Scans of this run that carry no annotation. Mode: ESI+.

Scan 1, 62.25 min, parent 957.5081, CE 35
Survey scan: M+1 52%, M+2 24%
944.752 38
940.590 87
936.257 56
932.927 44
920.801 60
917.228 32
916.407 59
912.737 31
906.835 46
903.166 100
901.319 76
845.382 53
795.914 29
793.097 36
786.057 93
749.468 29
689.280 81
686.515 69
679.521 29
671.640 33
613.363 51
505.101 29

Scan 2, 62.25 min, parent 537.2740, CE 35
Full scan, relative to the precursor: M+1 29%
524.837 15
519.397 11
453.850 5
415.979 5
388.277 87
370.184 12
354.260 15
331.199 100
313.286 34
303.209 71
285.212 13
257.179 6
201.169 5
156.080 7

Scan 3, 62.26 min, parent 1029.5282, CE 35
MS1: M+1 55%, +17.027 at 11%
1015.092 34
1012.401 23
1002.671 12
1001.013 19
969.044 15
966.633 24
964.830 45
899.196 17
823.479 14
821.510 24
800.650 16
768.459 100
767.458 36
765.773 68
759.677 31
751.458 20
740.479 20
722.298 16
705.146 12
630.073 13
621.091 13
610.606 12

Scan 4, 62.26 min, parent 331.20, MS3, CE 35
303.208 100
156.145 6

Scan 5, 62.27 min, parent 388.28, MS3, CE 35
370.301 94
342.111 23
331.186 100
313.241 8
303.151 31
267.246 6
156.055 16

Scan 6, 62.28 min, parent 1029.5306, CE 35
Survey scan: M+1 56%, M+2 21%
1011.683 22
1006.416 19
1000.565 21
985.561 13
977.436 15
963.879 9
947.428 10
927.573 9
916.605 11
915.656 22
911.951 10
906.936 10
886.451 10
847.288 12
767.391 100
739.178 26
705.829 9
654.418 16
640.573 9
620.384 26
609.418 8
572.818 10

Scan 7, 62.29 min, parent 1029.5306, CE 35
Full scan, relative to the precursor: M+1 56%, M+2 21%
1011.900 22
973.191 8
964.772 27
963.621 9
949.262 26
938.074 24
887.049 14
864.591 12
850.981 14
822.811 18
799.297 7
768.338 100
767.546 51
757.430 10
751.365 10
740.313 12
731.503 12
722.737 18
655.412 23
654.563 9
620.543 22
618.427 14

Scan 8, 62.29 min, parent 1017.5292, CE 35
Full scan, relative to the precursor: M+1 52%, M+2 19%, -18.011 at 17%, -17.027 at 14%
1000.635 19
998.917 40
971.643 41
965.896 30
962.214 73
951.563 100
927.257 28
921.596 23
908.397 34
879.352 39
871.415 30
820.587 28
780.632 21
755.474 68
739.433 32
722.094 25
712.294 32
616.597 21
541.394 33
483.209 17
439.454 32
381.075 27

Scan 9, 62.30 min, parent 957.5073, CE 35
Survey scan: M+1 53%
947.198 35
943.078 44
941.497 100
939.058 34
932.670 41
906.468 18
899.764 44
897.446 28
866.999 22
859.570 26
856.737 19
846.798 28
839.688 21
828.305 33
812.138 24
810.556 40
751.871 23
655.671 22
638.831 23
565.192 44
508.014 18
481.251 21

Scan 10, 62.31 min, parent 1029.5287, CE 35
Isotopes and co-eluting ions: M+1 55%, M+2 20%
1021.171 9
969.205 13
954.615 14
937.749 24
917.487 11
915.437 9
904.469 18
865.484 18
814.222 10
799.435 9
768.557 100
767.531 47
758.887 27
740.342 20
739.608 14
737.500 8
723.525 14
687.769 12
623.507 16
620.489 26
564.598 9
488.149 24

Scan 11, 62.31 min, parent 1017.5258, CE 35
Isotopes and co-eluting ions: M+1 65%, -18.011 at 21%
1000.034 35
999.204 54
991.819 43
978.537 34
969.588 57
951.255 100
944.310 42
920.045 32
904.552 28
894.111 84
885.963 74
858.831 33
846.724 34
838.802 32
827.338 33
815.813 45
807.606 35
803.301 36
787.790 51
695.729 37
671.177 51
665.262 44

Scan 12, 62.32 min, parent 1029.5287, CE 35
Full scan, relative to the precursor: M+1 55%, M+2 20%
1013.730 17
964.950 19
952.692 33
948.792 23
931.191 19
917.854 71
899.487 56
888.222 21
884.605 21
882.030 39
866.428 48
859.580 40
841.365 23
769.635 23
768.844 100
767.628 29
766.017 21
741.305 16
707.721 16
656.634 35
645.633 17
590.493 28

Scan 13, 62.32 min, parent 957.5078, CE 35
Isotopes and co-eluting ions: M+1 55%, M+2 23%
945.430 100
941.457 41
939.183 44
902.372 23
899.728 17
876.178 35
867.015 25
861.919 19
845.238 36
839.250 33
829.385 23
799.745 20
775.742 27
729.438 55
697.029 31
677.456 21
656.495 25
584.510 44
512.952 24
469.335 28
451.294 17
427.507 17

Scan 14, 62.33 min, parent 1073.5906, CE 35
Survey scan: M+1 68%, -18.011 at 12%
1057.491 58
1055.909 32
1038.466 29
1035.580 73
1019.220 100
1000.042 26
991.322 41
972.817 34
965.417 41
961.235 21
955.352 21
942.733 30
857.989 20
852.986 26
847.882 27
811.313 40
803.481 25
745.548 38
739.074 23
629.108 55
608.465 33
571.681 28

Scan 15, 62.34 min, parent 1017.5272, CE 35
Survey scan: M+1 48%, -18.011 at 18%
999.189 53
985.453 38
975.974 30
967.282 30
960.547 24
951.753 38
942.672 28
939.710 65
916.658 86
904.004 100
886.810 31
885.790 24
878.737 40
858.360 44
826.158 31
821.946 38
820.715 28
800.628 43
708.276 49
643.715 29
606.586 35
538.352 43

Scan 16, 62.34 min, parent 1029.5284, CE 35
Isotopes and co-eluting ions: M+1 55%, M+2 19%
1016.860 79
1013.369 23
1009.682 64
999.053 18
987.143 20
977.606 20
965.494 18
963.749 61
944.339 42
938.179 76
934.472 21
918.693 44
906.716 34
898.863 21
895.805 31
856.162 23
769.595 56
768.392 100
767.132 22
656.208 33
610.781 23
593.462 23

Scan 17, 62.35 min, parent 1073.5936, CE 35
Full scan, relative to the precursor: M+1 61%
1061.767 46
1055.358 40
1046.896 31
1042.126 46
1037.455 61
1032.589 83
989.824 100
977.036 42
958.319 45
935.445 90
915.359 60
904.146 50
867.166 45
857.762 71
847.613 34
843.328 49
838.700 41
820.573 33
816.587 42
811.075 74
670.644 64
618.423 31

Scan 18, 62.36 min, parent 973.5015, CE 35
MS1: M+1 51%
962.021 61
958.425 63
957.158 33
955.367 24
954.471 26
928.927 100
920.061 66
914.341 38
909.232 37
904.902 34
879.509 25
867.573 23
857.243 24
851.634 50
839.416 29
830.253 24
810.999 44
807.299 29
779.820 47
744.330 24
613.599 92
531.270 26

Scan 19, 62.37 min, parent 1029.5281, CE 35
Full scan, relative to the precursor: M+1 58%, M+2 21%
1013.790 53
1008.296 65
995.396 40
987.308 14
968.142 15
938.801 23
900.458 13
891.974 20
884.229 53
881.134 22
864.777 14
851.791 9
819.510 17
769.375 27
768.464 39
767.524 100
740.518 11
703.479 9
655.654 18
631.359 23
621.406 31
577.734 14

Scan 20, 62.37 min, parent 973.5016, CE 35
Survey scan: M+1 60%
945.473 58
937.153 72
918.315 45
907.641 39
906.302 100
853.686 35
824.460 90
811.138 50
790.730 19
771.506 65
769.622 48
646.390 23
625.551 19
613.134 46
582.524 25
578.528 18
484.288 45
472.962 23
465.699 58
455.325 45
437.316 73
301.305 59

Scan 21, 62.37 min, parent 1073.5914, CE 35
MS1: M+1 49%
1064.159 20
1055.712 13
1055.066 70
1042.284 17
1032.655 16
1013.568 23
993.477 100
980.978 65
980.171 12
967.642 16
963.396 24
951.078 30
926.401 22
924.624 24
915.093 29
868.483 59
761.278 16
728.564 28
720.872 14
679.588 16
629.487 19
557.491 21

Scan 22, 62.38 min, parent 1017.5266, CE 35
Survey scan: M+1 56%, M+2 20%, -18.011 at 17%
1007.515 100
1002.786 54
1000.708 39
999.802 32
971.253 72
964.630 32
954.665 29
952.536 40
930.879 29
905.813 34
904.697 29
895.884 54
838.843 95
831.284 48
830.522 70
825.883 87
789.713 40
760.651 36
757.377 73
738.613 49
613.898 33
303.345 40

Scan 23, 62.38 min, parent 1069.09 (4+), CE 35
1994.957 27
1988.516 13
1985.752 41
1984.798 29
1977.129 23
1972.884 100
1967.306 21
1964.976 44
1961.870 29
1957.377 74
1944.049 40
1938.344 18
1931.445 14
1920.554 17
1910.621 11
1894.618 13
1888.173 37
1886.266 20
1855.045 14
1766.337 13
1186.976 27
1137.965 14

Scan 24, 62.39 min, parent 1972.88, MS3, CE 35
1966.572 24
1959.214 21
1957.232 29
1954.609 20
1949.358 7
1947.998 52
1946.589 100
1943.046 12
1942.168 86
1929.784 9
1927.454 9
1925.912 9
1915.097 22
1886.870 8
1818.074 5

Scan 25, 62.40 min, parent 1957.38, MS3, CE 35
1948.599 9
1946.221 5
1938.915 62
1922.073 17
1920.257 100
1919.091 10
1917.616 36
1915.114 7
1912.239 17
1897.446 5
1893.398 20
1883.278 5
1844.937 9
1834.953 4
1787.252 8
1772.588 11

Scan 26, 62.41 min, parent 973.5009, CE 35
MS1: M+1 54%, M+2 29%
955.752 12
954.949 11
944.031 9
937.452 9
925.163 19
912.233 17
908.187 16
856.067 9
837.862 16
827.233 10
811.023 26
799.617 30
694.570 12
687.305 19
630.939 29
629.482 9
613.305 100
591.708 9
580.401 10
545.300 9
455.228 18
364.874 12

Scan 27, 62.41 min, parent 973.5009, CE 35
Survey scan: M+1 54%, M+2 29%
956.704 51
955.873 22
953.651 28
933.668 50
915.623 40
905.752 28
900.209 61
892.145 37
852.135 27
843.415 63
812.426 29
808.724 22
797.602 32
767.602 28
698.246 31
631.053 100
614.465 67
526.237 26
460.091 31
455.356 40
437.296 26
398.381 26

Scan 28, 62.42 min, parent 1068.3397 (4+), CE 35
1997.467 28
1994.160 33
1991.485 18
1989.781 100
1976.573 19
1971.052 12
1966.115 32
1956.444 32
1955.372 22
1953.683 17
1942.700 27
1920.753 32
1919.439 18
1914.315 12
1913.292 25
1893.976 38
1880.153 15
1867.420 24
1800.317 13
1375.102 16
1324.462 13
1137.853 33

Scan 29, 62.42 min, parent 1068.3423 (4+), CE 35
1998.439 100
1996.523 13
1987.967 13
1986.672 7
1973.620 24
1972.283 17
1970.647 12
1965.974 8
1961.314 35
1960.217 92
1951.668 26
1943.932 57
1939.983 8
1936.203 60
1922.252 9
1904.564 11
1901.412 26
1891.837 17
1891.211 10
1375.913 9
1375.062 22
987.431 9

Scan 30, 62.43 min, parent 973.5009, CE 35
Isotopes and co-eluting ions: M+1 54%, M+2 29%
958.276 28
957.520 67
944.957 71
930.689 30
916.200 23
902.876 100
866.652 49
843.428 65
825.704 63
815.647 30
812.267 73
810.571 43
728.510 36
721.156 52
669.373 95
646.389 50
630.654 24
606.257 55
565.075 38
457.066 39
455.373 40
410.453 44

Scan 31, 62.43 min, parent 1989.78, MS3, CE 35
1987.557 20
1983.623 16
1969.765 36
1963.256 19
1962.124 28
1960.804 73
1956.306 26
1954.568 15
1945.788 100
1943.592 20
1932.398 25
1929.458 51
1920.431 22
1915.040 19
1914.214 99
1911.418 15
1906.855 38
1905.100 12
1904.430 82
1879.705 12
1846.279 61
1665.749 13

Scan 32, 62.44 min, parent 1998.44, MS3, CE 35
1995.513 10
1994.363 9
1990.646 79
1989.808 15
1987.770 16
1980.960 68
1980.246 24
1976.766 11
1973.572 19
1972.541 31
1970.948 31
1967.362 14
1966.715 22
1944.575 9
1942.159 12
1933.808 86
1917.445 100
1904.461 23
1901.842 16
1898.633 88
1885.762 26
1785.653 13

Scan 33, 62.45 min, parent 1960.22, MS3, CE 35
1957.465 81
1955.619 15
1954.072 22
1952.420 100
1946.352 54
1942.986 21
1937.488 29
1935.919 16
1935.302 100
1933.103 17
1931.556 31
1920.480 17
1917.024 55
1905.151 30
1897.717 29
1880.658 60
1874.124 15
1840.607 17
1839.274 25
1838.088 20
1833.321 80
1707.409 14

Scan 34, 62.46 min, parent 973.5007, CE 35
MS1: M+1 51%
957.745 10
930.740 12
883.367 16
831.534 26
811.606 14
810.891 10
785.899 15
751.698 12
660.161 18
631.449 17
617.551 20
614.712 46
613.382 100
595.343 11
557.244 12
473.099 9
456.537 29
455.200 25
437.223 32
420.481 9
397.435 16
303.082 12

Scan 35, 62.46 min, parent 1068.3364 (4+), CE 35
1999.766 37
1995.972 17
1995.252 33
1994.391 20
1993.623 20
1988.665 50
1984.970 8
1983.691 28
1982.931 33
1977.569 7
1974.185 9
1972.163 11
1970.853 12
1967.860 13
1967.164 100
1966.111 15
1928.862 5
1918.725 8
1480.550 4
1376.120 4
1375.177 5

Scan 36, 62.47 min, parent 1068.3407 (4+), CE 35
1999.537 35
1998.524 19
1987.315 11
1985.769 58
1984.251 14
1982.661 16
1975.852 100
1968.649 57
1966.010 19
1964.825 11
1959.750 27
1958.698 27
1955.643 35
1939.281 51
1919.408 13
1917.270 15
1898.659 10
1892.464 14
1881.406 10
1827.377 17
1826.635 10
1374.992 15

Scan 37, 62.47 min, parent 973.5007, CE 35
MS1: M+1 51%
948.151 32
939.691 35
934.780 53
904.148 49
900.080 32
883.480 100
860.616 23
844.417 49
816.754 55
802.313 43
759.471 84
730.540 62
729.918 36
644.726 32
636.316 22
635.458 39
633.199 23
614.400 69
521.155 23
505.506 26
456.479 30
455.172 23

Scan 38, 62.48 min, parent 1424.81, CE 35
1379.989 20
1367.966 26
1323.224 33
1318.940 22
1300.587 100
1280.607 15
1262.510 15
1238.610 43
1191.160 5
1004.851 28
936.716 6
906.854 18
866.313 30
808.026 44
715.116 36
713.240 33
645.331 8

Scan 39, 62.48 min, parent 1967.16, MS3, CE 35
1962.247 15
1958.797 10
1957.292 20
1954.544 100
1946.260 29
1926.707 10
1924.524 9
1910.796 22
1908.188 41
1907.518 4
1893.249 6
1884.355 6
1880.535 7
1857.053 6
1848.596 14
1789.828 9
1741.137 6

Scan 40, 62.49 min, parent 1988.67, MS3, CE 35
1987.111 100
1983.192 22
1978.222 9
1967.924 24
1967.270 27
1965.141 40
1955.528 18
1946.755 16
1943.435 14
1941.819 21
1938.676 18
1918.833 11
1911.683 22
1766.157 7
1758.351 12

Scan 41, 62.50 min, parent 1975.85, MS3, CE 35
1965.240 4
1956.376 4
1952.087 6
1946.897 100
1942.667 20
1925.650 5
1924.592 8
1919.760 5
1905.462 6

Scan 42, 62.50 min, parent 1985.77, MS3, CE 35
1981.025 57
1979.297 46
1978.669 66
1976.065 30
1969.249 18
1967.910 15
1963.411 36
1949.641 33
1945.282 41
1942.724 12
1940.344 74
1936.734 12
1931.743 28
1929.343 12
1928.374 42
1921.174 100
1918.755 11
1904.876 12
1893.801 22
1859.541 14
1834.425 16
1833.072 12

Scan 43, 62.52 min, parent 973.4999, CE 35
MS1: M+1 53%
960.385 45
955.916 33
922.831 16
915.795 17
913.214 30
901.663 18
844.281 25
843.603 72
842.400 24
825.521 20
812.432 29
811.466 30
766.571 13
730.814 13
730.212 17
723.175 15
714.414 13
631.011 74
614.414 64
613.432 100
456.399 44
437.511 25

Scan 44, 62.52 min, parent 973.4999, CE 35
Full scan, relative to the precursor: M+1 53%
932.216 100
924.558 30
911.683 24
897.628 19
890.289 51
845.167 26
844.028 66
832.637 17
812.958 22
748.122 20
747.379 25
731.696 19
730.740 43
632.713 69
631.609 23
614.487 57
581.588 37
565.232 57
554.681 24
542.552 17
456.437 32
295.010 27

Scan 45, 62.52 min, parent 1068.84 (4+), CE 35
1996.948 28
1996.085 20
1993.966 9
1992.463 48
1987.801 13
1985.653 20
1982.240 59
1976.988 8
1976.024 16
1973.708 19
1970.930 100
1969.284 45
1968.196 72
1966.208 12
1958.942 10
1950.733 16
1949.860 55
1930.796 20
1928.300 24
1922.538 7
1918.853 9
1881.632 11

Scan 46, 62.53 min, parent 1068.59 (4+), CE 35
1992.452 40
1989.089 25
1986.083 94
1982.870 34
1977.541 46
1974.577 30
1973.740 63
1972.890 25
1971.182 24
1967.394 27
1964.039 62
1956.966 40
1955.840 30
1944.617 52
1943.703 27
1937.431 32
1934.627 32
1930.656 100
1920.400 48
1912.775 32
1480.375 36
1374.597 30

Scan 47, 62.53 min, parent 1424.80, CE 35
1337.320 100
1135.176 27
857.770 74
693.370 25
640.529 70

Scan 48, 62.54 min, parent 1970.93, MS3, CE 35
1962.558 37
1961.540 100
1960.180 43
1959.458 11
1948.110 13
1934.862 26
1933.300 40
1907.974 5
1882.068 17
1872.490 4
1871.808 7
1826.264 7
1755.852 10

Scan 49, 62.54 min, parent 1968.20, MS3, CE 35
1962.861 10
1959.508 5
1958.372 10
1957.666 85
1955.272 12
1952.488 13
1944.559 7
1943.271 16
1941.563 33
1939.650 53
1934.307 8
1933.610 27
1929.027 44
1927.997 6
1925.666 23
1920.780 9
1915.570 10
1912.699 5
1911.961 5
1902.034 100
1882.195 14
1879.385 5

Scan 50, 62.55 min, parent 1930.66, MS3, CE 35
1927.811 8
1924.339 5
1922.069 13
1915.870 7
1915.164 10
1906.467 5
1892.810 18
1891.043 13
1887.050 88
1885.315 29
1884.092 55
1881.527 100
1880.730 7
1877.446 5
1873.987 37
1839.688 13
1728.073 9

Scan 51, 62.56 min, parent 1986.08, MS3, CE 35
1980.241 9
1978.339 12
1975.588 7
1974.652 100
1969.818 6
1964.805 16
1960.026 8
1957.781 11
1945.402 5
1937.636 18
1933.698 5
1931.725 25
1913.560 16
1843.390 5

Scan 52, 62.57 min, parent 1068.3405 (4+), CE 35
1996.207 25
1992.617 33
1991.176 8
1984.747 15
1982.761 8
1976.382 35
1973.496 6
1972.799 21
1969.133 100
1964.036 25
1955.241 10
1952.799 37
1951.237 20
1945.489 16
1934.985 9
1932.265 24
1925.929 15
1920.831 23
1898.958 30
1895.208 6
1889.549 19
1374.847 6

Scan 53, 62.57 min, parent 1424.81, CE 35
1406.002 35
1343.758 100
1309.871 44
1233.922 13
1161.680 66
977.359 28
614.331 44
469.954 28

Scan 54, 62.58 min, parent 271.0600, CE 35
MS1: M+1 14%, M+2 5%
254.074 5
253.132 61
252.003 8
244.114 9
243.112 79
227.168 7
225.128 16
223.848 5
216.081 7
215.124 75
186.933 7
159.059 23
152.923 100
148.951 22
144.931 15

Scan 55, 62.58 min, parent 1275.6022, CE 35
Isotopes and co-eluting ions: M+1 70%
1233.263 100
1229.510 45
1201.154 52
1193.565 23
1144.220 92
1143.607 29
1083.168 39
1064.719 39
1030.396 33
1022.148 50
977.580 72
915.158 66
895.157 37
886.545 35
877.133 54
847.673 37
771.677 51
661.747 35
549.831 24
508.194 52
444.651 64
374.327 37

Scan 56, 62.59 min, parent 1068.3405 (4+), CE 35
1999.922 20
1999.059 28
1996.583 47
1986.837 14
1983.396 23
1981.908 14
1961.639 8
1925.322 100
1911.056 34
1907.701 17
1906.915 9
1893.295 12
1885.172 11
1866.573 8
1739.171 21
1374.697 8
1204.755 10
1187.086 29
1178.674 15
1149.769 11
1138.197 47
975.882 15

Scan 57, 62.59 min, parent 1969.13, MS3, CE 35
1963.926 4
1962.406 30
1950.921 8
1949.108 31
1947.960 5
1944.781 23
1940.157 27
1935.932 100
1933.599 53
1925.718 40
1924.628 6
1920.687 6
1912.383 9
1907.732 5
1893.977 17
1888.929 7
1886.496 22
1815.190 5
1737.994 6

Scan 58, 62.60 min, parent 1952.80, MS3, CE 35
1948.772 91
1940.324 13
1939.382 11
1930.852 100
1929.732 22
1923.964 12
1922.972 22
1917.234 16
1916.058 6
1901.212 7
1898.758 32
1895.043 17
1872.268 16
1865.062 16
1862.101 9
1847.018 6
1845.503 38
1790.511 4
1755.114 8
1752.325 5

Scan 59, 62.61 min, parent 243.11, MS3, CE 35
224.836 5
215.188 100
201.058 5
196.794 7
187.108 19
168.895 10
166.078 17
165.012 18
159.108 46
149.010 50
146.980 6
133.037 6
130.856 7

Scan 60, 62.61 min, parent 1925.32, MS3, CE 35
1923.346 13
1920.746 27
1917.107 32
1907.854 19
1901.389 5
1885.243 22
1879.418 7
1868.184 22
1859.984 100
1854.504 6
1850.687 13
1831.791 17
1812.261 5
1757.059 18
1745.158 4

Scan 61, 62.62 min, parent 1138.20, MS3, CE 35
1069.163 70
1047.008 66
900.168 56
644.266 100

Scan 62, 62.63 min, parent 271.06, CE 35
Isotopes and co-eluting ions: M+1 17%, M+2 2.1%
253.180 47
244.058 5
243.130 83
225.040 16
216.034 4
215.101 83
186.997 7
159.036 14
153.919 5
152.951 100
148.900 22
144.948 16
133.074 7

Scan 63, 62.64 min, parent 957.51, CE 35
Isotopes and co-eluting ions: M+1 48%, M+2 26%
939.532 62
921.846 61
911.188 29
900.998 22
875.015 24
870.381 41
865.345 100
834.993 52
827.483 37
826.230 70
814.263 26
793.254 22
787.528 47
781.789 26
763.623 52
748.891 30
737.303 36
713.604 24
615.274 25
610.156 28
597.372 79
501.265 27

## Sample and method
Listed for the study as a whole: food metagenome, blank sample
Mass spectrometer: LTQ-FT (Thermo Fisher Scientific)
Sample: organism: food metagenome; food: Natto
Data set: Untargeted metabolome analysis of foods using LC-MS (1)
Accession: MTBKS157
